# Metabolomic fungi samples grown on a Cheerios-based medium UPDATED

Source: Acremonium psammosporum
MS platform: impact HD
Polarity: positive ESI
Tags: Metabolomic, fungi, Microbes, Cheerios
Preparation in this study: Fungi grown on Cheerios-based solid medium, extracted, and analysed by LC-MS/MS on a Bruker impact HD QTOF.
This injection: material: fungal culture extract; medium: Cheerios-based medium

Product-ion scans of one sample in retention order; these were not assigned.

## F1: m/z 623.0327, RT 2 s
'287.947': 9
'289.946': 6
'331.955': 4
'351.963': 5
'353.960': 5
'373.965': 5
'393.970': 17
'413.975': 6
'415.971': 9
'455.986': 14
'457.980': 6
'475.998': 18
'477.993': 27
'540.006': 76
'541.014': 7
'558.019': 22
'559.024': 4
'623.033': 100

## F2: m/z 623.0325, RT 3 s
'269.941': 3
'289.943': 6
'331.951': 5
'373.960': 4
'393.970': 21
'413.980': 13
'415.971': 10
'455.988': 15
'457.982': 5
'475.993': 17
'477.990': 33
'496.002': 4
'540.006': 83
'541.010': 12
'558.016': 25
'623.031': 100

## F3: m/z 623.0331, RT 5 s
'287.949': 4
'289.942': 5
'291.944': 5
'331.950': 5
'351.960': 5
'353.963': 5
'393.974': 19
'413.980': 11
'415.972': 10
'455.989': 15
'457.988': 5
'475.993': 13
'477.990': 30
'478.989': 4
'540.006': 69
'541.008': 12
'558.015': 25
'623.031': 100

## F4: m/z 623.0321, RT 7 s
'186.964': 4
'289.946': 8
'331.955': 8
'351.958': 9
'352.946': 4
'353.964': 6
'393.970': 19
'411.981': 3
'413.975': 8
'415.974': 16
'455.984': 15
'457.983': 4
'475.994': 20
'477.989': 28
'540.006': 85
'541.013': 8
'558.016': 18
'623.032': 100

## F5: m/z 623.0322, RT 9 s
'289.944': 6
'331.953': 13
'351.962': 5
'353.954': 4
'373.968': 5
'393.971': 16
'395.963': 4
'413.979': 8
'415.972': 12
'455.989': 15
'475.996': 16
'476.985': 4
'477.990': 22
'478.986': 6
'540.005': 81
'541.008': 9
'558.017': 27
'623.032': 100

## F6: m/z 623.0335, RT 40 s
'289.945': 5
'290.927': 5
'309.954': 6
'331.955': 7
'351.964': 13
'393.973': 18
'413.977': 14
'415.975': 11
'455.988': 15
'457.983': 5
'475.991': 19
'477.989': 32
'478.988': 6
'540.005': 100
'541.006': 9
'558.017': 28
'559.018': 6
'623.031': 98

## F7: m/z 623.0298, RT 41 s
'269.931': 5
'311.951': 6
'331.950': 6
'351.962': 9
'373.960': 5
'393.970': 10
'395.964': 5
'413.976': 21
'415.976': 8
'455.987': 16
'457.984': 6
'475.993': 21
'477.992': 31
'478.985': 7
'540.007': 88
'541.006': 11
'558.017': 25
'623.033': 100

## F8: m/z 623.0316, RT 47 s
'291.941': 5
'331.954': 6
'351.959': 7
'353.953': 6
'373.962': 6
'393.971': 26
'395.966': 6
'413.978': 10
'415.969': 15
'455.985': 13
'457.984': 6
'475.989': 17
'477.989': 23
'540.006': 95
'541.016': 9
'558.015': 24
'559.021': 5
'623.034': 100

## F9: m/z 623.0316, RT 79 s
'287.951': 6
'289.943': 6
'291.939': 4
'331.954': 4
'351.957': 5
'353.959': 5
'393.971': 19
'413.979': 12
'415.972': 11
'455.987': 10
'457.985': 8
'475.992': 18
'477.987': 33
'478.990': 5
'540.005': 73
'541.013': 6
'558.016': 32
'623.033': 100

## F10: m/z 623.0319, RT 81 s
'269.938': 5
'331.950': 10
'333.950': 4
'351.964': 5
'353.960': 6
'373.961': 6
'393.970': 14
'413.976': 9
'415.976': 16
'455.985': 16
'457.979': 6
'475.992': 16
'477.990': 33
'540.006': 81
'541.007': 13
'558.015': 26
'559.019': 5
'623.033': 100

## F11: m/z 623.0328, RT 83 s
'331.954': 8
'349.964': 4
'351.960': 12
'373.962': 4
'391.975': 5
'393.972': 17
'395.964': 5
'413.978': 10
'415.975': 11
'455.987': 20
'475.992': 15
'477.988': 31
'478.990': 5
'538.010': 5
'540.007': 77
'541.010': 11
'558.016': 23
'623.032': 100

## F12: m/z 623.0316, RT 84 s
'289.945': 5
'331.958': 10
'351.961': 5
'353.954': 6
'393.970': 15
'395.965': 9
'413.976': 9
'415.973': 8
'455.987': 13
'457.983': 7
'475.992': 22
'477.989': 36
'478.982': 4
'520.003': 5
'540.008': 93
'541.009': 14
'558.018': 25
'623.034': 100

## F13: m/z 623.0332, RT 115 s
'311.956': 4
'331.952': 9
'351.958': 8
'373.962': 4
'393.972': 18
'413.978': 11
'415.971': 6
'455.985': 13
'457.979': 7
'475.995': 17
'476.988': 5
'477.990': 29
'478.989': 5
'540.006': 77
'541.015': 14
'558.019': 24
'602.029': 4
'623.033': 100

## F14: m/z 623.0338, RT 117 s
'289.942': 5
'290.926': 5
'331.956': 10
'351.958': 7
'393.971': 19
'395.970': 5
'413.974': 10
'415.972': 9
'455.988': 19
'457.981': 9
'475.992': 15
'477.991': 32
'478.984': 4
'540.006': 88
'541.011': 9
'542.010': 4
'558.014': 25
'623.033': 100

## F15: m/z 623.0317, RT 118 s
'245.938': 4
'289.945': 10
'290.928': 6
'351.960': 5
'353.954': 5
'373.961': 5
'393.972': 11
'395.965': 7
'413.980': 9
'415.972': 11
'455.989': 14
'475.992': 17
'477.990': 25
'540.005': 76
'541.006': 7
'558.020': 19
'559.017': 4
'623.032': 100

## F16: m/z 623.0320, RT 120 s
'289.944': 6
'331.960': 5
'351.957': 4
'353.956': 4
'391.973': 5
'393.970': 11
'413.976': 14
'415.970': 11
'455.983': 15
'475.995': 21
'477.991': 24
'478.981': 5
'540.005': 85
'541.024': 4
'558.015': 30
'623.033': 100

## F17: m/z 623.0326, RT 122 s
'247.932': 6
'287.953': 6
'289.946': 7
'331.956': 7
'351.958': 9
'353.943': 4
'373.967': 5
'393.974': 19
'413.979': 10
'415.972': 9
'455.989': 16
'457.985': 5
'475.990': 22
'477.990': 30
'540.006': 81
'541.011': 9
'558.015': 27
'623.032': 100

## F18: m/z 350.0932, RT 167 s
'115.075': 25
'123.045': 7
'123.080': 13
'163.075': 100
'164.076': 11
'175.075': 20
'177.089': 17
'179.067': 8
'193.084': 10
'203.071': 57
'207.098': 16
'208.104': 8
'221.083': 7
'225.110': 25
'237.113': 10
'283.998': 8
'293.041': 7
'295.052': 11

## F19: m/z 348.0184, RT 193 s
'222.971': 14
'222.998': 10
'236.984': 14
'240.979': 44
'246.967': 9
'251.001': 11
'254.996': 12
'264.979': 10
'282.986': 11
'288.984': 16
'306.990': 34
'316.985': 10
'323.008': 11
'325.001': 100
'326.012': 14
'330.006': 32
'343.012': 20
'348.016': 55

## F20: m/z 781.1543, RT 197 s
'391.098': 2
'415.197': 2
'485.106': 3
'493.070': 6
'494.079': 2
'511.082': 38
'512.085': 8
'529.093': 100
'530.097': 27
'531.099': 7
'547.103': 2

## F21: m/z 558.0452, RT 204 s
'235.060': 4
'253.069': 3
'452.019': 5
'480.018': 8
'481.018': 5
'494.027': 6
'496.046': 18
'497.052': 7
'498.028': 4
'514.056': 6
'515.057': 4
'522.025': 65
'523.027': 17
'538.036': 6
'540.034': 100
'541.041': 29
'542.039': 6
'558.047': 38

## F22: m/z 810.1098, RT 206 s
'514.054': 4
'522.025': 9
'523.029': 3
'538.041': 3
'540.036': 34
'541.040': 10
'542.043': 3
'556.051': 5
'558.046': 100
'559.049': 24
'560.051': 6
'576.056': 8

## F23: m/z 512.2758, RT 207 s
'140.070': 2
'158.081': 4
'192.139': 3
'206.118': 6
'268.134': 3
'435.228': 100
'436.232': 29
'437.235': 5
'452.253': 6
'477.239': 6
'478.241': 2
'495.249': 67
'496.253': 23
'497.256': 4
'512.276': 67

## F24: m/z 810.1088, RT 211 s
'390.193': 3
'496.045': 2
'514.059': 4
'522.024': 9
'523.029': 3
'538.040': 4
'540.035': 38
'541.039': 10
'556.053': 5
'557.056': 3
'558.047': 100
'559.050': 26
'560.051': 6
'576.056': 8
'577.057': 3

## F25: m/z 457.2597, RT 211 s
'159.091': 19
'201.101': 12
'207.065': 43
'237.140': 12
'238.127': 17
'240.139': 15
'245.082': 48
'255.148': 31
'256.152': 12
'363.184': 12
'381.196': 59
'382.201': 11
'385.202': 15
'386.232': 32
'439.251': 13
'440.235': 100
'441.235': 29
'457.262': 44

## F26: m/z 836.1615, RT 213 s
'496.043': 2
'522.027': 8
'523.030': 3
'540.035': 34
'541.038': 9
'556.049': 5
'558.046': 100
'559.050': 35
'560.051': 7
'576.057': 9
'577.058': 3

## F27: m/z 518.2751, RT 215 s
'133.102': 5
'137.133': 4
'149.134': 7
'166.052': 5
'177.056': 7
'178.051': 100
'179.053': 11
'180.064': 5
'189.164': 10
'205.160': 4
'207.175': 8
'230.083': 31
'242.080': 4
'366.208': 11
'384.217': 69
'385.221': 17
'444.243': 8
'518.276': 65

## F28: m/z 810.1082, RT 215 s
'514.054': 3
'522.025': 8
'523.033': 2
'538.040': 2
'540.036': 38
'541.038': 10
'542.040': 3
'556.048': 6
'558.046': 100
'559.050': 26
'560.050': 6
'576.056': 10
'577.055': 3

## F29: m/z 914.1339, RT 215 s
'211.090': 2
'514.045': 2
'522.025': 7
'523.032': 3
'526.057': 6
'527.061': 7
'528.059': 3
'538.035': 3
'540.036': 35
'541.037': 10
'542.048': 3
'556.053': 8
'558.046': 100
'559.050': 28
'560.050': 7
'576.054': 7
'577.060': 3
'599.080': 2

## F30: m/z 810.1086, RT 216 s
'514.056': 3
'522.024': 10
'523.030': 2
'538.039': 2
'540.035': 37
'541.038': 10
'542.042': 2
'556.052': 6
'557.055': 2
'558.046': 100
'559.049': 27
'560.052': 7
'576.058': 8
'577.060': 3

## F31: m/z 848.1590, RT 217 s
'253.066': 2
'407.044': 2
'496.046': 3
'514.061': 3
'522.029': 8
'523.030': 3
'529.097': 3
'540.035': 29
'541.039': 10
'542.034': 3
'556.049': 7
'558.047': 100
'559.047': 30
'560.046': 4
'576.053': 10
'577.055': 3
'594.044': 5
'595.056': 3

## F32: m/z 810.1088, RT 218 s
'514.057': 3
'522.025': 9
'540.036': 40
'541.039': 11
'542.044': 2
'556.051': 7
'557.055': 2
'558.046': 100
'559.050': 28
'560.051': 6
'576.056': 9
'577.058': 2

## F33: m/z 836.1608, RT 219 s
'514.055': 3
'522.024': 11
'523.029': 3
'538.038': 4
'540.034': 42
'541.038': 13
'556.049': 7
'558.046': 100
'559.050': 30
'560.053': 6
'576.056': 10
'577.059': 3

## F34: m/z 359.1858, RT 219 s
'109.063': 3
'111.045': 4
'129.045': 3
'130.066': 19
'131.070': 4
'137.059': 9
'139.040': 4
'202.063': 4
'230.057': 100
'231.057': 16
'233.081': 4
'283.105': 5
'293.050': 4
'311.060': 4
'316.071': 4
'334.077': 6
'341.142': 6
'352.092': 3

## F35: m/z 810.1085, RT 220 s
'496.046': 2
'514.057': 2
'522.025': 9
'523.024': 2
'538.042': 2
'540.036': 37
'541.037': 10
'542.043': 3
'556.051': 7
'557.054': 2
'558.046': 100
'559.050': 28
'560.050': 7
'576.055': 8
'577.060': 3

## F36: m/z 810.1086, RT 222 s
'514.057': 3
'522.025': 9
'523.030': 2
'538.041': 2
'540.035': 40
'541.039': 10
'542.040': 2
'556.051': 7
'558.046': 100
'559.048': 27
'560.052': 6
'576.056': 9
'577.060': 2

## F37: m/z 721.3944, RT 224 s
'141.054': 2
'185.133': 14
'186.137': 2
'197.133': 5
'203.144': 12
'204.146': 2
'215.144': 3
'301.180': 4
'325.180': 9
'343.191': 63
'344.194': 14
'345.198': 2
'361.202': 100
'362.205': 24
'363.207': 4

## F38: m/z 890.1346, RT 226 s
'522.024': 7
'540.035': 32
'541.037': 10
'558.046': 100
'559.049': 28
'560.050': 8
'576.057': 8
'588.035': 16
'589.039': 5
'606.045': 26
'607.049': 9
'620.061': 12
'636.076': 5
'638.072': 79
'639.076': 27
'640.079': 7
'656.083': 22
'657.087': 8

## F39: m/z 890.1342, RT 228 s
'478.092': 6
'518.123': 15
'519.130': 5
'540.036': 26
'541.037': 6
'558.045': 100
'559.049': 28
'560.051': 9
'576.055': 9
'588.035': 6
'600.201': 7
'606.044': 8
'616.126': 7
'620.062': 5
'638.072': 23
'639.074': 7
'640.120': 6
'656.085': 5

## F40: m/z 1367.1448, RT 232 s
'540.034': 17
'558.047': 100
'559.049': 28
'576.056': 8
'801.020': 9
'819.033': 20
'845.014': 12
'847.024': 9
'863.021': 32
'864.026': 16
'865.035': 21
'866.036': 10
'1079.070': 11
'1097.069': 14
'1098.076': 10
'1115.085': 17
'1116.082': 13
'1367.144': 12

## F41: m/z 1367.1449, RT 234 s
'540.034': 16
'558.046': 100
'559.048': 27
'801.018': 7
'819.033': 22
'820.037': 8
'845.011': 13
'847.025': 8
'863.018': 27
'864.018': 10
'865.035': 20
'866.037': 10
'1079.066': 8
'1097.072': 15
'1098.078': 8
'1115.085': 19
'1116.091': 9
'1367.137': 8

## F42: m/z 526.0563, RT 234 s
'178.052': 6
'209.080': 6
'273.074': 9
'423.017': 6
'437.032': 7
'438.038': 5
'439.046': 5
'465.029': 9
'466.032': 9
'480.050': 10
'482.065': 7
'493.070': 7
'506.053': 6
'508.045': 100
'509.050': 32
'510.054': 6
'511.083': 7
'526.056': 31

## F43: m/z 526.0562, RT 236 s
'178.051': 16
'187.149': 6
'253.069': 4
'366.208': 4
'437.033': 6
'438.039': 5
'465.028': 9
'466.033': 8
'480.051': 10
'482.063': 8
'486.249': 5
'493.071': 5
'506.054': 7
'508.046': 100
'509.049': 30
'510.051': 5
'511.079': 7
'526.058': 32

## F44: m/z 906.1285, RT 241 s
'210.077': 4
'225.065': 3
'242.103': 4
'522.028': 5
'523.029': 2
'526.057': 6
'540.035': 28
'541.038': 7
'556.051': 7
'558.046': 100
'559.050': 25
'560.042': 18
'561.040': 5
'576.057': 9
'578.052': 11
'579.052': 4
'654.067': 17
'655.071': 7

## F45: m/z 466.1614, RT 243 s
'106.029': 6
'143.117': 4
'177.041': 3
'183.091': 5
'195.093': 14
'202.098': 4
'210.076': 100
'211.086': 36
'214.098': 5
'223.088': 11
'225.066': 84
'226.073': 13
'228.114': 10
'235.058': 4
'242.094': 56
'254.096': 7
'269.091': 3
'410.248': 3

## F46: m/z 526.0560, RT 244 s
'235.062': 4
'409.036': 4
'437.033': 7
'438.037': 6
'439.049': 4
'452.058': 4
'465.027': 8
'466.036': 9
'479.050': 4
'480.053': 11
'482.069': 5
'493.022': 3
'493.071': 6
'506.051': 5
'508.046': 100
'509.049': 32
'510.052': 7
'526.058': 30

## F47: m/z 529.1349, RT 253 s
'151.040': 26
'153.056': 18
'154.063': 8
'165.056': 8
'166.027': 6
'167.035': 8
'181.050': 100
'182.054': 10
'255.066': 15
'287.093': 10
'299.056': 15
'480.053': 6
'493.072': 5
'508.047': 46
'509.051': 23
'511.081': 7
'526.058': 16
'527.061': 7

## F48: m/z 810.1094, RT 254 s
'429.229': 3
'514.058': 3
'522.024': 8
'523.029': 3
'538.040': 2
'540.035': 41
'541.040': 11
'542.042': 3
'556.052': 7
'558.046': 100
'559.049': 27
'560.052': 6
'576.055': 9
'577.061': 3

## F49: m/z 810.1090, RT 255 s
'361.202': 2
'429.229': 5
'469.221': 2
'514.056': 3
'522.024': 9
'523.031': 3
'538.038': 2
'540.035': 42
'541.038': 11
'556.050': 6
'558.046': 100
'559.050': 30
'560.049': 7
'576.057': 9
'577.062': 3

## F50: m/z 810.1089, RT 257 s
'514.056': 3
'522.024': 9
'523.029': 3
'538.042': 2
'540.035': 38
'541.040': 10
'542.039': 3
'556.053': 6
'558.047': 100
'559.048': 26
'560.051': 6
'576.058': 8
'577.058': 3

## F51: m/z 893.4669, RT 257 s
'163.038': 5
'181.051': 6
'284.197': 4
'351.198': 8
'369.208': 6
'369.250': 12
'411.218': 4
'426.273': 14
'429.229': 100
'430.231': 28
'508.047': 7
'511.323': 16
'526.057': 10
'540.038': 9
'558.044': 29
'559.045': 12
'567.354': 8
'652.401': 6

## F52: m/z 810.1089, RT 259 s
'369.191': 8
'371.223': 6
'436.247': 5
'514.055': 4
'522.026': 8
'523.027': 3
'538.041': 2
'540.036': 38
'541.040': 11
'556.052': 6
'557.052': 2
'558.046': 100
'559.049': 28
'560.052': 6
'576.056': 9

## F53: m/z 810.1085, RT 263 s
'371.223': 10
'372.227': 3
'411.215': 3
'514.055': 3
'522.026': 10
'523.025': 3
'538.038': 3
'540.035': 40
'541.040': 11
'542.042': 2
'556.047': 5
'558.046': 100
'559.049': 29
'560.050': 5
'576.055': 8

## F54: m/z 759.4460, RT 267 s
'137.058': 15
'163.037': 12
'181.087': 8
'209.078': 9
'267.120': 11
'318.303': 16
'371.222': 87
'372.228': 16
'398.242': 78
'399.246': 22
'411.219': 14
'412.216': 10
'508.047': 100
'509.048': 27
'522.025': 10
'526.053': 27
'540.035': 16
'558.045': 9

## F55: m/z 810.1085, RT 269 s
'221.081': 2
'247.129': 3
'471.241': 2
'472.242': 2
'514.049': 2
'522.023': 10
'523.028': 4
'526.057': 3
'538.038': 2
'540.035': 42
'541.038': 14
'542.043': 3
'556.054': 6
'557.057': 2
'558.046': 100
'559.049': 29
'560.049': 7
'576.056': 8

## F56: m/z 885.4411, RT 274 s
'163.040': 10
'187.149': 6
'189.164': 3
'351.197': 11
'352.201': 2
'369.208': 6
'411.216': 2
'437.198': 2
'471.239': 100
'472.242': 31
'473.246': 5

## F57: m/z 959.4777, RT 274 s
'163.040': 7
'187.149': 4
'189.166': 2
'351.196': 10
'352.200': 3
'369.208': 3
'471.239': 100
'472.242': 28
'473.245': 6

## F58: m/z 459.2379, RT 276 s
'121.103': 3
'135.117': 3
'179.034': 10
'187.150': 3
'193.050': 5
'206.082': 100
'207.085': 21
'208.088': 2
'396.254': 9
'397.257': 3

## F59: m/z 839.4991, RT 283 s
'369.207': 1
'401.233': 1
'409.201': 1
'453.223': 1
'455.241': 3
'456.244': 1
'819.523': 1
'839.499': 100

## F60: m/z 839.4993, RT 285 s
'123.042': 12
'139.075': 12
'163.040': 17
'179.105': 10
'197.079': 11
'209.081': 14
'221.082': 12
'395.220': 18
'409.194': 16
'413.236': 47
'414.243': 12
'453.215': 10
'467.228': 11
'508.049': 15
'522.032': 11
'526.057': 10
'540.039': 14
'839.498': 100
